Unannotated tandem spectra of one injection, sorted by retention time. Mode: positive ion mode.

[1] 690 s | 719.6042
384.325;129
385.330;236
401.355;130
402.356;237
666.599;1000
684.614;212
702.617;453
719.608;56

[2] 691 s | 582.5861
195.034;72
254.241;113
266.286;337
278.283;366
281.291;238
282.275;756
296.296;100
299.303;178
306.320;45
371.056;99
518.519;88
522.510;177
534.508;326
537.534;1000
546.513;392
564.496;61
564.528;702
564.559;184

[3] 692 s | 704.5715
150.077;85
151.063;100
355.297;90
357.313;94
385.327;209
386.337;245
387.342;218
388.353;160
401.348;115
402.355;151
403.368;305
404.368;235
405.389;80
641.595;101
668.612;925
669.608;1000
686.605;93
687.630;321

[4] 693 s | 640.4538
306.237;411
542.490;50
604.579;53
622.443;452
622.584;107
640.459;1000

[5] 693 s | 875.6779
195.035;331
381.361;107
645.595;46
645.625;950
645.654;93
663.647;236
663.671;94
678.594;143
681.616;238
681.645;1000
681.691;215
696.590;145
696.610;290
858.662;322
875.674;487

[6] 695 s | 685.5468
105.070;50
384.325;273
386.341;457
401.351;201
403.367;190
667.610;1000

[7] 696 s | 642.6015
80.051;110
109.103;122
276.233;452
308.259;114
312.322;458
318.263;104
339.240;95
360.330;565
374.239;150
386.354;204
398.233;129
439.379;109
563.432;184
563.461;169
606.575;175
624.491;194
624.585;729
642.595;1000

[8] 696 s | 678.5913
89.059;46
133.085;63
151.061;1000
152.061;208
273.227;54
291.229;93
374.357;84
379.297;85
381.295;224
416.393;356
549.470;115
549.493;192
593.527;80
619.497;353
619.534;339
642.639;55
660.664;84
661.446;336

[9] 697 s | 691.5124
151.060;1000
691.511;715

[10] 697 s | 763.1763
223.083;326
281.044;333
282.051;517
283.048;900
284.046;502
344.014;552
345.011;332
385.341;370
419.025;406
506.103;848
667.598;1000
668.595;334
668.623;590
686.610;312
703.635;316
704.626;316
718.619;372
746.352;407

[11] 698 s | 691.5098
151.061;1000
673.642;42
691.512;598

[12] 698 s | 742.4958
151.058;264
151.068;66
381.382;105
384.321;263
551.348;252
647.617;102
647.639;342
647.669;205
665.582;1000
665.609;208
665.638;138
665.674;138
683.628;980
683.668;912
724.659;72

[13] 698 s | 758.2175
73.048;40
147.065;79
207.032;47
221.084;119
267.000;30
281.051;574
295.107;24
326.970;74
341.017;278
355.069;161
415.036;145
429.086;249
503.106;275
741.186;25
758.218;1000

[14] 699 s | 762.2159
281.052;118
282.054;89
283.049;189
284.051;66
342.016;57
343.018;82
385.330;101
386.331;69
402.356;80
417.031;60
431.084;86
433.077;62
507.094;103
666.598;173
667.600;313
703.622;228
745.360;91
762.217;1000

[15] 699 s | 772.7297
357.308;164
384.321;319
385.344;128
386.337;854
414.365;133
456.404;209
456.434;186
473.448;142
665.630;336
687.640;228
695.651;685
695.666;172
701.608;230
737.673;1000
737.714;383
755.695;179
755.726;239
772.736;121

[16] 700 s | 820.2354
80.051;1000
118.126;77
136.109;55
158.154;99
282.280;80
384.320;171
386.338;295
401.376;127
665.590;306
667.567;82
667.592;82
667.627;204
685.620;435
685.640;41
708.578;42
735.279;43
735.574;129
757.538;131

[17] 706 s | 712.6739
121.099;53
381.379;94
384.332;688
386.337;473
401.339;242
403.352;146
403.368;146
453.360;52
649.636;185
649.662;185
667.583;188
667.618;1000
667.664;438

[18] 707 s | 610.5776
73.048;89
147.066;89
221.083;237
222.085;85
266.998;290
267.999;108
281.055;209
282.052;134
352.355;75
355.069;723
356.069;580
415.030;77
466.460;81
574.554;93
578.542;213
578.565;125
592.563;1000
610.575;444

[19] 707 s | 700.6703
105.071;56
355.297;42
358.309;245
375.338;167
384.323;430
386.342;318
401.352;369
403.365;133
403.386;47
620.537;47
641.590;553
665.596;1000
683.576;52
683.605;133
683.630;65
690.529;82
700.671;262

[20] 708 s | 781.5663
382.387;44
511.322;53
646.614;134
646.645;96
664.627;47
681.659;34
682.644;104
723.592;816
781.577;1000

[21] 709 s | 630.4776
89.060;79
93.069;54
133.085;128
199.208;105
338.337;171
355.370;35
355.381;105
373.103;36
612.542;92
613.465;92
613.547;138
613.575;46
630.475;1000

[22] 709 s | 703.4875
105.070;42
356.303;48
384.323;170
385.327;340
386.337;356
387.344;273
401.355;137
402.356;271
403.362;179
404.373;143
667.602;690
668.615;1000
685.614;219
686.631;229

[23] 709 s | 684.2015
105.071;50
341.020;126
355.072;81
358.297;46
384.328;258
385.330;51
386.339;442
401.348;200
403.369;116
429.089;75
647.622;41
666.599;174
667.612;1000
684.203;271

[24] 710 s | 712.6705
105.070;71
381.376;54
384.321;394
386.340;544
401.352;209
403.373;182
466.454;45
645.654;53
649.638;133
649.664;143
667.605;1000
667.638;152
667.667;72
668.623;91
681.655;54
712.670;389

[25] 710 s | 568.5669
60.052;58
95.086;116
97.102;74
270.281;62
298.311;182
312.326;155
316.321;89
326.334;158
532.554;173
550.532;646
550.558;1000
568.575;579

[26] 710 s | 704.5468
164.092;150
384.325;20
385.317;11
385.332;33
386.334;60
387.343;59
388.348;29
401.352;11
402.349;21
403.363;44
404.366;23
667.604;19
668.604;123
669.618;260
686.632;12
687.482;11
687.624;68
704.544;1000

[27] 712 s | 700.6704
105.070;58
355.304;54
358.317;89
375.334;41
384.323;421
386.343;152
401.344;353
403.373;58
641.599;207
664.572;42
665.594;1000
683.606;349
700.672;126

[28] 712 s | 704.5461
164.092;178
384.328;21
385.329;32
386.331;49
387.344;29
402.343;19
403.360;34
404.360;13
405.373;14
651.586;17
666.597;17
668.606;108
669.580;14
669.622;155
687.614;29
687.639;20
702.415;13
704.543;1000

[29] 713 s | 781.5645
335.126;52
395.186;65
483.293;71
646.629;258
664.643;115
682.661;271
723.589;1000
763.645;45
781.567;741

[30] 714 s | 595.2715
577.576;183
595.265;1000

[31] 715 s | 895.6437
116.969;43
195.037;1000
384.320;77
401.350;184
665.582;203
665.609;336
683.613;205
701.607;606
701.634;52
895.636;626

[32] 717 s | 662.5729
73.030;48
133.087;53
245.186;24
247.194;24
247.208;12
291.235;35
381.375;30
381.400;40
495.281;102
532.513;47
551.333;24
563.453;96
607.392;144
617.413;50
617.440;13
645.506;39
645.611;39
662.578;1000

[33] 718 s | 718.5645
355.298;47
384.324;388
401.351;330
665.594;1000
683.603;225
701.616;458
718.566;49

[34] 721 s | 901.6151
515.253;40
531.232;126
559.236;95
563.266;113
591.257;1000
622.284;76
623.286;378
869.556;389

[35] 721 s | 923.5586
531.244;236
537.235;253
563.271;243
591.250;448
591.277;132
591.303;33
622.269;34
623.288;307
645.218;278
645.253;207
645.287;35
645.305;69
901.581;287
923.546;645
923.570;1000

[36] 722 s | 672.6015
105.071;67
328.319;110
344.322;155
358.313;108
360.323;65
372.326;222
386.334;176
390.353;98
400.357;68
403.365;84
604.565;89
618.591;66
641.579;77
654.573;223
654.602;435
655.589;141
655.612;294
672.611;1000

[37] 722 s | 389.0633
88.937;59
116.967;707
134.976;242
177.025;56
195.036;1000
305.266;73
371.042;121

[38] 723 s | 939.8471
358.308;166
375.340;182
384.324;135
401.345;85
401.360;65
639.577;1000
665.591;51
921.839;185
939.844;987

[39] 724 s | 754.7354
107.087;76
364.351;105
381.375;429
481.431;40
509.456;124
645.624;1000
645.644;280
645.671;233
663.631;424
663.657;118
681.591;191
681.623;167
681.648;238
681.670;525

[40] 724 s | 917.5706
552.271;83
606.238;174
607.266;698
639.292;537
639.319;179
723.581;381
885.540;1000

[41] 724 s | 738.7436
74.096;109
277.221;169
335.126;93
381.391;224
617.565;126
647.623;419
647.644;1000
647.686;291
665.643;66
665.657;492
665.670;328
675.680;66
693.708;201

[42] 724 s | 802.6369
102.129;457
313.279;727
367.316;321
367.337;97
385.343;99
386.336;99
401.353;67
403.360;152
605.546;971
665.588;130
665.613;174
667.613;1000
701.610;178
702.629;268
703.622;223
739.340;46
802.641;95

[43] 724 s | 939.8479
358.307;134
375.335;146
384.325;139
401.352;161
639.573;1000
921.822;202
939.844;953

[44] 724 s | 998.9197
358.305;313
375.334;206
384.316;276
384.330;359
401.351;225
639.576;1000
939.850;849
967.820;74
981.835;148
998.918;428

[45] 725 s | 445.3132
133.086;25
445.315;1000

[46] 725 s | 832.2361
147.066;29
207.033;32
221.084;147
266.999;59
281.052;208
326.967;29
341.018;70
355.069;605
415.041;63
429.090;76
503.104;81
577.120;25
832.234;1000

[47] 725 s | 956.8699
355.070;43
358.309;73
375.337;154
384.318;67
401.353;162
639.577;1000
921.822;121
921.865;52
939.808;184
939.847;536
939.894;92

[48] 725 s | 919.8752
381.384;94
619.607;1000
901.865;134
901.898;46
919.877;995

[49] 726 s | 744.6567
384.328;205
386.339;278
401.351;215
403.361;248
667.608;1000
685.611;235
685.643;64

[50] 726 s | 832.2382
147.066;33
207.030;56
221.083;169
267.000;74
281.049;241
326.966;36
341.016;104
355.068;708
400.986;37
415.028;99
429.087;95
489.052;40
503.103;116
577.115;47
832.233;1000

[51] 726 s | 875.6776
195.036;229
381.379;83
645.624;1000
663.634;355
681.646;762
875.672;145

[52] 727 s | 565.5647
265.245;53
281.295;281
282.276;914
299.294;47
299.307;112
309.330;276
310.312;865
327.330;108
327.348;118
361.326;41
565.557;1000

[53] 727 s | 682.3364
100.113;51
364.362;42
365.363;62
381.382;164
382.388;233
619.616;48
645.621;41
645.640;44
646.630;1000
664.636;162

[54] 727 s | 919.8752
355.365;74
381.388;73
619.607;1000
901.857;112
901.893;41
919.876;731

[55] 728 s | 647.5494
100.111;36
133.085;53
163.070;46
297.199;48
339.244;62
360.321;382
366.375;53
381.280;62
381.297;46
381.385;229
383.401;35
402.363;354
444.417;785
629.511;50
630.463;60
647.546;1000

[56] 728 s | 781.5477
381.379;62
382.381;80
646.630;249
664.644;108
681.652;133
682.647;256
723.599;1000
781.544;174

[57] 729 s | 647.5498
100.111;46
255.147;49
297.189;46
360.323;488
381.285;60
381.386;108
402.369;516
444.415;1000
630.449;55
647.556;947

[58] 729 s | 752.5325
563.473;82
563.505;1000
647.630;132
675.670;45

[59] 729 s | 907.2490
147.067;46
195.033;66
222.095;113
355.076;250
356.059;179
356.079;36
429.080;236
430.079;275
723.597;204
725.609;102
752.625;208
890.413;170
907.237;57
907.259;1000

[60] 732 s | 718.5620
355.298;47
384.325;412
401.350;337
665.593;1000
683.605;223
701.614;488
718.553;72

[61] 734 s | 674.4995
358.311;351
375.338;177
384.328;223
401.354;183
639.576;1000
657.472;47
657.591;309
674.500;124

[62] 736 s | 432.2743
46.068;74
60.084;1000
119.087;118
133.085;153
432.279;426

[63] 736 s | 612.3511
73.049;272
133.066;529
135.081;164
163.078;855
165.090;182
266.996;404
268.990;261
298.311;183
343.148;196
355.070;666
356.073;400
357.068;1000
373.101;205
401.981;213
576.558;255
594.578;862
594.610;517
612.356;350

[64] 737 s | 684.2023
207.035;136
221.083;150
266.998;263
324.991;182
341.018;667
355.067;177
384.322;355
385.322;263
386.331;422
401.350;497
429.080;529
647.632;514
648.616;257
648.634;240
666.589;642
666.620;156
667.622;519
684.201;1000

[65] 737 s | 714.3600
105.070;117
107.046;135
121.066;144
133.064;188
145.064;118
147.082;119
163.076;343
177.092;130
251.105;104
279.138;109
325.145;133
385.324;193
386.318;96
386.340;559
669.616;508
696.639;860
696.663;279
714.358;1000

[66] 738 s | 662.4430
73.029;59
81.070;11
133.090;15
165.091;32
205.105;144
247.208;59
262.252;61
291.237;21
565.587;60
617.411;62
626.595;63
644.566;64
644.595;240
662.434;1000

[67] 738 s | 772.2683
72.081;167
207.027;113
221.085;389
281.055;340
295.104;562
369.116;364
384.335;231
386.351;154
401.364;210
403.385;105
414.363;120
665.594;270
685.624;257
687.641;137
695.637;1000
701.630;139
713.662;402
772.267;345

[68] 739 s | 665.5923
100.113;64
364.358;54
366.374;55
381.384;231
383.399;180
384.326;82
647.643;1000

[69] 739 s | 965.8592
381.382;147
383.396;55
383.410;142
384.329;234
386.350;46
401.353;193
620.616;53
645.620;60
646.641;161
647.643;435
665.595;1000
667.632;97
947.836;94
947.884;144
947.930;43
965.865;591

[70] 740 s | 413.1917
87.048;42
100.113;169
101.112;30
101.118;10
301.136;26
301.150;52
413.196;1000

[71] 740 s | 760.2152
384.329;226
401.353;308
665.595;1000
683.604;252
701.619;549

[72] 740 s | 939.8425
117.069;49
355.300;48
384.329;374
401.353;325
639.575;122
639.594;101
665.596;1000
683.598;97
683.619;134
921.821;252

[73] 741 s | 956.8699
384.327;150
401.352;230
639.574;78
665.594;752
683.597;77
921.833;83
939.847;1000

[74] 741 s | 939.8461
384.323;222
401.349;207
639.561;53
665.591;1000
683.600;150
921.824;171
921.879;64
939.836;793

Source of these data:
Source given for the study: unidentified soil organisms
Mass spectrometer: TripleTOF 5600
Sample: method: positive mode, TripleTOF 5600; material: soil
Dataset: Nitrogen deposition soil samples
